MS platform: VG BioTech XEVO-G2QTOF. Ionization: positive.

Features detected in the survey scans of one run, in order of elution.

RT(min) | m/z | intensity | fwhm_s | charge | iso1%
0.09 | 142.957 | 1.9e2 | 1 | - | -
0.09 | 182.960 | 1.4e2 | 2 | - | -
0.09 | 159.960 | 2.0e2 | 3 | - | -
0.09 | 114.968 | 1.8e2 | 2 | - | -
0.09 | 107.953 | 1.6e2 | 4 | - | -
0.09 | 186.978 | 1.5e2 | 4 | - | -
0.10 | 149.933 | 1.3e2 | 6 | - | -
0.12 | 156.964 | 2.0e2 | 2 | - | -
0.12 | 187.963 | 1.3e2 | 2 | - | -
0.13 | 154.991 | 1.2e2 | 1 | - | -
0.14 | 117.932 | 2.6e2 | 4 | - | -
0.15 | 97.968 | 1.9e2 | 3 | - | -
0.15 | 96.960 | 1.6e2 | 7 | - | -
0.17 | 142.959 | 2.5e2 | 8 | - | -
0.17 | 145.951 | 1.2e2 | 4 | - | -
0.17 | 184.957 | 1.2e2 | 4 | - | -
0.19 | 171.993 | 1.4e2 | 3 | - | -
0.20 | 184.986 | 2.6e2 | 5 | - | -
0.20 | 147.933 | 1.2e2 | 4 | - | -
0.20 | 184.982 | 1.4e2 | 4 | - | -
0.22 | 182.962 | 1.4e2 | 2 | - | -
0.23 | 107.950 | 2.1e2 | 4 | - | -
0.23 | 117.936 | 2.0e2 | 7 | - | -
0.23 | 182.958 | 1.6e2 | 1 | - | -
0.23 | 182.993 | 1.5e2 | 4 | - | -
0.24 | 159.965 | 3.6e2 | 4 | 1 | 15
0.24 | 142.963 | 1.5e2 | 7 | - | -
0.25 | 145.957 | 1.5e2 | 3 | - | -
0.25 | 171.987 | 1.3e2 | 4 | - | -
0.25 | 147.933 | 1.9e2 | 4 | - | -
0.25 | 156.964 | 1.7e2 | 3 | - | -
0.26 | 153.129 | 1.6e2 | 5 | - | -
0.26 | 102.012 | 1.4e2 | 4 | - | -
0.27 | 147.929 | 1.3e2 | 12 | - | -
0.27 | 158.002 | 4.2e2 | 12 | - | -
0.28 | 163.940 | 3.1e2 | 11 | - | -
0.28 | 97.968 | 2.3e2 | 2 | - | -
0.29 | 112.957 | 1.2e2 | 5 | - | -
0.30 | 169.974 | 1.2e2 | 3 | - | -
0.31 | 149.931 | 1.2e2 | 4 | - | -
0.35 | 118.945 | 2.0e2 | 5 | - | -
0.36 | 139.961 | 2.3e2 | 9 | - | -
0.36 | 187.959 | 1.3e2 | 1 | - | -
0.37 | 130.006 | 2.2e2 | 4 | - | -
0.38 | 142.961 | 2.4e2 | 2 | - | -
0.38 | 143.956 | 2.4e2 | 3 | - | -
0.39 | 159.969 | 2.8e2 | 2 | - | -
0.39 | 182.963 | 1.3e2 | 2 | - | -
0.40 | 106.992 | 1.3e2 | 2 | - | -
0.40 | 118.941 | 3.3e2 | 16 | - | -
0.40 | 97.971 | 1.6e2 | 1 | - | -
0.41 | 154.966 | 1.3e2 | 2 | - | -
0.41 | 161.971 | 1.2e2 | 5 | - | -
0.43 | 163.943 | 2.4e2 | 3 | - | -
0.43 | 145.930 | 1.9e2 | 3 | - | -
0.43 | 145.952 | 1.3e2 | 5 | - | -
0.44 | 147.932 | 1.3e2 | 2 | - | -
0.44 | 154.990 | 1.2e2 | 1 | - | -
0.44 | 171.995 | 1.4e2 | 1 | - | -
0.45 | 184.958 | 1.4e2 | 2 | - | -
0.45 | 182.982 | 3.2e2 | 7 | - | -
0.45 | 199.987 | 1.3e2 | 3 | - | -
0.46 | 169.972 | 1.4e2 | 4 | - | -
0.47 | 107.948 | 1.2e2 | 3 | - | -
0.47 | 223.060 | 1.2e2 | 4 | - | -
0.47 | 241.885 | 1.7e2 | 3 | - | -
0.50 | 136.951 | 1.5e2 | 3 | - | -
0.50 | 147.929 | 1.7e2 | 4 | - | -
0.50 | 145.957 | 1.3e2 | 6 | - | -
0.51 | 147.935 | 1.7e2 | 4 | - | -
0.51 | 163.940 | 3.8e2 | 1 | - | -
0.51 | 145.926 | 1.3e2 | 4 | - | -
0.52 | 156.966 | 2.1e2 | 5 | - | -
0.52 | 142.960 | 1.5e2 | 2 | - | -
0.53 | 223.068 | 1.2e2 | 3 | - | -
0.54 | 161.966 | 1.5e2 | 2 | - | -
0.54 | 145.931 | 2.1e2 | 5 | - | -
0.55 | 147.932 | 1.3e2 | 3 | - | -
0.55 | 182.984 | 4.1e2 | 9 | - | -
0.55 | 96.960 | 2.0e2 | 2 | - | -
0.56 | 184.987 | 2.6e2 | 5 | - | -
0.57 | 163.940 | 2.7e2 | 2 | - | -
0.57 | 139.964 | 1.2e2 | 2 | - | -
0.57 | 156.964 | 1.8e2 | 2 | - | -
0.58 | 139.961 | 1.8e2 | 4 | - | -
0.58 | 102.014 | 1.5e2 | 4 | - | -
0.59 | 171.991 | 1.8e2 | 4 | - | -
0.59 | 147.933 | 1.3e2 | 6 | - | -
0.59 | 161.970 | 1.5e2 | 5 | - | -
0.59 | 241.881 | 1.1e2 | 2 | - | -
0.60 | 184.981 | 2.3e2 | 2 | - | -
0.61 | 147.927 | 1.2e2 | 3 | - | -
0.62 | 96.958 | 1.6e2 | 5 | - | -
0.62 | 258.891 | 1.2e2 | 3 | - | -
0.63 | 117.933 | 2.2e2 | 5 | - | -
0.63 | 130.008 | 2.2e2 | 3 | - | -
0.63 | 96.960 | 1.5e2 | 5 | - | -
0.63 | 156.968 | 1.4e2 | 3 | - | -
0.66 | 143.959 | 3.7e2 | 3 | - | -
0.66 | 184.986 | 1.9e2 | 4 | - | -
0.66 | 145.953 | 1.8e2 | 4 | - | -
0.66 | 158.002 | 3.8e2 | 4 | - | -
0.66 | 97.970 | 1.6e2 | 3 | - | -
0.67 | 113.961 | 2.3e2 | 3 | - | -
0.67 | 97.967 | 2.0e2 | 3 | - | -
0.68 | 145.927 | 2.2e2 | 3 | - | -
0.68 | 107.950 | 1.7e2 | 2 | - | -
0.68 | 161.966 | 1.5e2 | 2 | - | -
0.68 | 114.972 | 1.3e2 | 4 | - | -
0.69 | 135.943 | 4.0e2 | 6 | - | -
0.74 | 94.545 | 1.9e2 | 7 | - | -
0.76 | 106.002 | 3.2e2 | 6 | - | -
0.76 | 140.963 | 2.4e2 | 6 | - | -
0.76 | 337.972 | 2.3e2 | 6 | - | -
0.76 | 70.977 | 1.4e2 | 6 | - | -
0.76 | 124.024 | 1.4e2 | 6 | - | -
0.92 | 181.070 | 1.3e2 | 12 | - | -
0.93 | 247.060 | 3.6e2 | 4 | - | -
0.93 | 166.087 | 1.4e2 | 6 | - | -
0.95 | 476.165 | 4.0e2 | 4 | - | -
0.95 | 233.984 | 3.2e2 | 5 | - | -
0.95 | 99.044 | 3.0e2 | 5 | - | -
0.95 | 98.983 | 2.9e2 | 7 | - | -
0.95 | 113.025 | 2.7e2 | 4 | - | -
0.95 | 246.058 | 2.5e2 | 4 | - | -
0.95 | 95.049 | 2.4e2 | 4 | - | -
0.95 | 410.013 | 1.9e2 | 5 | - | -
0.95 | 837.149 | 1.7e2 | 5 | - | -
0.95 | 337.100 | 1.5e2 | 6 | - | -
0.95 | 117.054 | 1.5e2 | 6 | - | -
0.95 | 131.051 | 1.3e2 | 9 | - | -
0.97 | 163.062 | 4.0e2 | 5 | - | -
0.97 | 128.070 | 3.8e2 | 6 | - | -
0.97 | 837.123 | 3.5e2 | 4 | - | -
0.97 | 190.106 | 3.5e2 | 7 | - | -
0.97 | 405.011 | 3.3e2 | 7 | - | -
0.97 | 495.017 | 3.3e2 | 9 | - | -
0.97 | 143.033 | 3.1e2 | 18 | - | -
0.97 | 101.024 | 2.7e2 | 9 | - | -
0.97 | 136.061 | 2.3e2 | 8 | - | -
0.97 | 219.028 | 2.0e2 | 7 | - | -
0.97 | 147.061 | 1.6e2 | 8 | - | -
0.97 | 531.058 | 1.5e2 | 7 | - | -
0.98 | 351.067 | 3.0e2 | 4 | - | -
0.98 | 161.043 | 2.2e2 | 6 | - | -
0.98 | 499.126 | 1.8e2 | 6 | - | -
0.98 | 171.027 | 1.6e2 | 6 | - | -
1.00 | 368.006 | 3.2e2 | 8 | - | -
1.00 | 531.073 | 2.6e2 | 7 | - | -
1.00 | 102.056 | 2.1e2 | 9 | - | -
1.00 | 183.048 | 1.3e2 | 9 | - | -
1.00 | 349.990 | 1.1e2 | 6 | - | -
1.02 | 344.093 | 1.8e2 | 6 | - | -
1.02 | 279.034 | 1.6e2 | 8 | - | -
1.02 | 293.017 | 1.5e2 | 7 | - | -
1.05 | 128.952 | 2.3e2 | 8 | - | -
1.05 | 231.964 | 2.2e2 | 6 | - | -
1.05 | 123.010 | 1.8e2 | 8 | - | -
1.05 | 246.993 | 1.8e2 | 9 | - | -
1.05 | 273.008 | 1.2e2 | 6 | - | -
1.06 | 202.952 | 3.6e2 | 11 | - | -
1.06 | 216.968 | 2.0e2 | 7 | - | -
1.06 | 285.910 | 1.6e2 | 4 | - | -
1.06 | 229.975 | 1.5e2 | 12 | - | -
1.06 | 259.958 | 1.3e2 | 5 | - | -
1.07 | 113.962 | 3.1e2 | 5 | - | -
1.07 | 131.035 | 1.6e2 | 19 | - | -
1.07 | 307.585 | 1.2e2 | 6 | - | -
1.07 | 177.953 | 2.6e2 | 6 | - | -
1.07 | 293.002 | 1.5e2 | 4 | - | -
1.08 | 277.038 | 3.9e2 | 8 | - | -
1.08 | 89.023 | 2.9e2 | 5 | - | -
1.08 | 292.021 | 1.3e2 | 7 | - | -
1.09 | 101.022 | 2.5e2 | 13 | - | -
1.09 | 150.076 | 2.4e2 | 3 | - | -
1.09 | 147.070 | 1.7e2 | 8 | - | -
1.10 | 349.024 | 3.8e2 | 6 | - | -
1.10 | 351.017 | 3.3e2 | 4 | - | -
1.11 | 159.033 | 1.2e2 | 6 | - | -
1.13 | 150.058 | 2.4e2 | 5 | - | -
1.13 | 309.104 | 2.1e2 | 8 | - | -
1.13 | 251.069 | 1.5e2 | 7 | - | -
1.14 | 172.012 | 3.5e2 | 7 | - | -
1.14 | 204.018 | 2.6e2 | 13 | - | -
1.14 | 310.089 | 2.4e2 | 8 | - | -
1.14 | 451.985 | 1.7e2 | 6 | - | -
1.14 | 589.065 | 1.6e2 | 5 | - | -
1.14 | 210.065 | 1.6e2 | 9 | - | -
1.14 | 133.031 | 1.2e2 | 6 | - | -
1.18 | 423.011 | 2.3e2 | 12 | - | -
1.18 | 599.066 | 1.7e2 | 9 | - | -
1.18 | 141.004 | 1.4e2 | 9 | - | -
1.18 | 347.973 | 1.3e2 | 9 | - | -
1.20 | 212.008 | 3.8e2 | 3 | - | -
1.20 | 72.080 | 3.6e2 | 6 | - | -
1.20 | 683.917 | 2.7e2 | 6 | - | -
1.20 | 136.060 | 2.2e2 | 5 | - | -
1.20 | 210.058 | 2.0e2 | 11 | - | -
1.20 | 391.999 | 2.0e2 | 8 | - | -
1.20 | 309.087 | 1.2e2 | 6 | - | -
1.22 | 385.064 | 2.2e2 | 3 | - | -
1.22 | 395.993 | 2.1e2 | 9 | - | -
1.22 | 158.964 | 1.6e2 | 4 | - | -
1.22 | 431.942 | 1.5e2 | 10 | - | -
1.22 | 115.002 | 1.2e2 | 7 | - | -
1.23 | 505.002 | 1.9e2 | 9 | - | -
1.23 | 291.952 | 1.5e2 | 14 | - | -
1.23 | 187.986 | 1.3e2 | 11 | - | -
1.25 | 201.952 | 2.7e2 | 11 | - | -
1.25 | 442.972 | 1.8e2 | 9 | - | -
1.25 | 492.894 | 1.3e2 | 16 | - | -
1.26 | 245.948 | 1.8e2 | 10 | - | -
1.26 | 155.977 | 1.5e2 | 11 | - | -
1.28 | 289.983 | 1.3e2 | 14 | - | -
1.31 | 307.082 | 3.2e2 | 7 | - | -
1.31 | 202.951 | 2.1e2 | 7 | - | -
1.31 | 381.074 | 2.0e2 | 11 | - | -
1.31 | 115.041 | 1.9e2 | 5 | - | -
1.31 | 220.117 | 1.9e2 | 8 | - | -
1.31 | 335.982 | 1.6e2 | 8 | - | -
1.33 | 277.033 | 2.9e2 | 14 | - | -
1.33 | 131.022 | 2.4e2 | 14 | - | -
1.33 | 287.980 | 1.9e2 | 11 | - | -
1.33 | 172.017 | 1.5e2 | 11 | - | -
1.34 | 235.006 | 1.4e2 | 7 | - | -
1.36 | 263.011 | 1.3e2 | 6 | - | -
1.38 | 201.956 | 4.2e2 | 20 | - | -
1.38 | 173.008 | 1.5e2 | 13 | - | -
1.38 | 158.960 | 1.4e2 | 6 | - | -
1.38 | 682.922 | 1.3e2 | 7 | - | -
1.38 | 133.028 | 1.3e2 | 10 | - | -
1.38 | 262.999 | 1.2e2 | 12 | - | -
1.39 | 172.008 | 3.5e2 | 18 | - | -
1.39 | 408.025 | 3.5e2 | 7 | - | -
1.39 | 204.021 | 2.4e2 | 6 | - | -
1.39 | 340.081 | 2.3e2 | 5 | - | -
1.39 | 335.066 | 1.6e2 | 11 | - | -
1.41 | 436.983 | 1.8e2 | 16 | - | -
1.41 | 395.998 | 1.8e2 | 7 | - | -
1.45 | 137.059 | 2.6e2 | 8 | - | -
1.45 | 198.149 | 1.4e2 | 9 | - | -
1.45 | 347.970 | 1.4e2 | 10 | - | -
1.47 | 68.996 | 4.2e2 | 13 | - | -
1.47 | 232.990 | 2.8e2 | 13 | - | -
1.47 | 187.002 | 1.8e2 | 9 | - | -
1.47 | 154.087 | 1.5e2 | 9 | - | -
1.48 | 190.074 | 3.1e2 | 8 | - | -
1.48 | 395.992 | 2.2e2 | 8 | - | -
1.48 | 87.007 | 1.8e2 | 14 | - | -
1.48 | 232.982 | 1.7e2 | 11 | - | -
1.48 | 420.964 | 1.7e2 | 10 | - | -
1.48 | 433.977 | 1.5e2 | 6 | - | -
1.48 | 391.008 | 1.4e2 | 16 | - | -
1.50 | 144.100 | 3.9e2 | 9 | - | -
1.50 | 435.984 | 3.7e2 | 3 | - | -
1.50 | 682.909 | 3.1e2 | 4 | - | -
1.50 | 442.975 | 2.5e2 | 8 | - | -
1.51 | 210.058 | 2.3e2 | 11 | - | -
1.51 | 874.944 | 2.1e2 | 5 | - | -
1.51 | 134.045 | 1.2e2 | 10 | - | -
1.53 | 291.951 | 2.5e2 | 8 | - | -
1.53 | 204.016 | 2.1e2 | 15 | - | -
1.53 | 234.999 | 1.5e2 | 10 | - | -
1.53 | 310.080 | 1.2e2 | 8 | - | -
1.57 | 165.053 | 2.0e2 | 6 | - | -
1.57 | 309.100 | 1.3e2 | 5 | - | -
1.57 | 164.073 | 1.3e2 | 15 | - | -
1.58 | 202.950 | 4.0e2 | 15 | - | -
1.58 | 201.957 | 3.7e2 | 18 | - | -
1.60 | 172.062 | 2.1e2 | 8 | - | -
1.60 | 127.039 | 1.6e2 | 4 | - | -
1.60 | 263.001 | 1.6e2 | 7 | - | -
1.60 | 204.019 | 1.3e2 | 5 | - | -
1.61 | 114.056 | 1.2e2 | 13 | - | -
1.62 | 172.055 | 1.2e2 | 3 | - | -
1.63 | 287.988 | 1.2e2 | 2 | - | -
1.63 | 148.061 | 3.1e2 | 2 | - | -
1.64 | 187.940 | 1.3e2 | 8 | - | -
1.65 | 277.035 | 1.8e2 | 6 | - | -
1.65 | 143.958 | 1.6e2 | 6 | - | -
1.65 | 428.036 | 1.5e2 | 3 | - | -
1.65 | 130.020 | 1.5e2 | 3 | - | -
1.65 | 263.953 | 4.0e2 | 7 | 1 | 17
1.65 | 165.054 | 2.5e2 | 2 | - | -
1.65 | 130.963 | 2.4e2 | 3 | - | -
1.65 | 381.076 | 1.2e2 | 5 | - | -
1.67 | 128.951 | 2.3e2 | 8 | - | -
1.67 | 291.950 | 2.0e2 | 3 | - | -
1.67 | 114.054 | 1.9e2 | 5 | - | -
1.67 | 438.970 | 1.3e2 | 4 | - | -
1.68 | 262.999 | 2.0e2 | 3 | - | -
1.68 | 110.010 | 1.8e2 | 3 | - | -
1.68 | 409.012 | 1.3e2 | 3 | - | -
1.68 | 113.962 | 2.1e2 | 4 | - | -
1.68 | 335.931 | 1.6e2 | 3 | - | -
1.68 | 130.027 | 1.3e2 | 3 | - | -
1.71 | 172.097 | 1.5e2 | 4 | - | -
1.71 | 85.028 | 1.4e2 | 3 | - | -
1.72 | 201.953 | 1.8e2 | 6 | - | -
1.72 | 123.055 | 1.2e2 | 4 | - | -
1.72 | 184.983 | 1.5e2 | 3 | - | -
1.72 | 186.108 | 1.4e2 | 4 | - | -
1.72 | 183.086 | 1.3e2 | 5 | - | -
1.73 | 171.998 | 1.2e2 | 4 | - | -
1.73 | 251.131 | 1.2e2 | 2 | - | -
1.73 | 229.153 | 1.9e2 | 1 | - | -
1.74 | 332.136 | 2.9e2 | 4 | - | -
1.74 | 261.940 | 1.2e2 | 4 | - | -
1.74 | 308.085 | 3.2e2 | 7 | - | -
1.74 | 130.006 | 2.3e2 | 1 | - | -
1.74 | 364.983 | 1.2e2 | 4 | - | -
1.75 | 202.956 | 4.0e2 | 2 | - | -
1.75 | 319.980 | 3.4e2 | 5 | - | -
1.75 | 84.044 | 1.8e2 | 2 | - | -
1.75 | 381.082 | 1.7e2 | 6 | - | -
1.75 | 198.149 | 3.0e2 | 3 | - | -
1.75 | 186.112 | 2.6e2 | 2 | - | -
1.75 | 408.001 | 1.2e2 | 3 | - | -
1.76 | 277.069 | 3.0e2 | 2 | - | -
1.76 | 175.022 | 1.8e2 | 9 | - | -
1.76 | 251.139 | 1.4e2 | 4 | - | -
1.76 | 235.111 | 1.2e2 | 3 | - | -
1.77 | 189.955 | 1.9e2 | 3 | - | -
1.77 | 213.979 | 1.9e2 | 3 | - | -
1.77 | 393.990 | 1.7e2 | 3 | - | -
1.77 | 229.157 | 1.4e2 | 4 | - | -
1.78 | 241.154 | 4.0e2 | 7 | - | -
1.78 | 130.054 | 3.2e2 | 6 | - | -
1.78 | 189.000 | 1.8e2 | 2 | - | -
1.78 | 127.039 | 1.6e2 | 2 | - | -
1.78 | 166.067 | 1.6e2 | 2 | - | -
1.78 | 179.045 | 1.3e2 | 4 | - | -
1.79 | 175.085 | 4.1e2 | 5 | - | -
1.79 | 147.044 | 2.8e2 | 4 | - | -
1.79 | 202.951 | 2.6e2 | 3 | - | -
1.79 | 73.029 | 1.7e2 | 4 | - | -
1.79 | 123.045 | 1.7e2 | 4 | - | -
1.79 | 176.084 | 1.5e2 | 2 | - | -
1.80 | 202.948 | 2.4e2 | 7 | - | -
1.80 | 184.986 | 1.5e2 | 4 | - | -
1.80 | 176.092 | 1.3e2 | 5 | - | -
1.81 | 142.122 | 3.4e2 | 6 | - | -
1.81 | 138.091 | 4.1e2 | 5 | - | -
1.82 | 156.065 | 1.4e2 | 5 | - | -
1.82 | 332.134 | 1.3e2 | 3 | - | -
1.83 | 242.985 | 1.2e2 | 4 | - | -
1.86 | 201.954 | 1.4e2 | 5 | - | -
1.86 | 114.054 | 1.3e2 | 3 | - | -
1.86 | 241.151 | 4.2e2 | 7 | - | -
1.86 | 318.121 | 1.8e2 | 2 | - | -
1.86 | 405.095 | 1.5e2 | 6 | - | -
1.87 | 263.953 | 1.6e2 | 5 | - | -
1.89 | 308.095 | 3.1e2 | 2 | - | -
1.89 | 242.981 | 2.2e2 | 3 | - | -
1.89 | 284.096 | 1.9e2 | 2 | - | -
1.89 | 269.146 | 1.6e2 | 3 | - | -
1.89 | 111.020 | 1.6e2 | 3 | - | -
1.89 | 198.149 | 1.3e2 | 3 | - | -
1.89 | 110.018 | 1.9e2 | 6 | - | -
1.89 | 176.033 | 1.5e2 | 2 | - | -
1.89 | 186.958 | 1.5e2 | 5 | - | -
1.90 | 136.059 | 1.5e2 | 2 | - | -
1.90 | 158.010 | 1.4e2 | 3 | - | -
1.91 | 154.991 | 1.5e2 | 5 | - | -
1.91 | 120.080 | 1.5e2 | 1 | - | -
1.91 | 186.953 | 1.4e2 | 1 | - | -
1.91 | 269.150 | 2.9e2 | 2 | - | -
1.91 | 143.038 | 1.2e2 | 3 | - | -
1.92 | 284.100 | 2.7e2 | 2 | - | -
1.92 | 251.145 | 2.1e2 | 2 | - | -
1.92 | 127.038 | 2.0e2 | 2 | - | -
1.92 | 251.136 | 1.2e2 | 3 | - | -
1.92 | 158.003 | 4.1e2 | 8 | - | -
1.92 | 86.093 | 1.2e2 | 1 | - | -
1.93 | 153.128 | 1.5e2 | 1 | - | -
1.93 | 169.972 | 1.2e2 | 3 | - | -
1.93 | 128.949 | 3.4e2 | 4 | - | -
1.94 | 259.072 | 2.6e2 | 3 | - | -
1.94 | 393.981 | 1.7e2 | 2 | - | -
1.94 | 176.036 | 2.4e2 | 2 | - | -
1.94 | 130.008 | 2.3e2 | 4 | - | -
1.94 | 142.124 | 2.0e2 | 4 | - | -
1.94 | 184.985 | 1.7e2 | 2 | - | -
1.94 | 267.097 | 1.3e2 | 2 | - | -
1.94 | 260.107 | 1.2e2 | 2 | - | -
1.94 | 166.085 | 3.6e2 | 1 | - | -
1.94 | 335.936 | 2.3e2 | 2 | - | -
1.95 | 307.087 | 1.8e2 | 4 | - | -
1.95 | 201.956 | 1.7e2 | 5 | - | -
1.95 | 237.085 | 1.7e2 | 2 | - | -
1.95 | 151.035 | 1.6e2 | 6 | - | -
1.95 | 308.090 | 3.3e2 | 4 | - | -
1.95 | 130.050 | 2.6e2 | 2 | - | -
1.95 | 169.982 | 2.0e2 | 2 | - | -
1.96 | 241.158 | 2.0e2 | 3 | - | -
1.96 | 113.964 | 2.0e2 | 1 | - | -
1.96 | 163.033 | 1.3e2 | 3 | - | -
1.96 | 204.987 | 1.7e2 | 2 | - | -
1.97 | 326.148 | 3.8e2 | 3 | - | -
1.97 | 326.136 | 2.4e2 | 3 | - | -
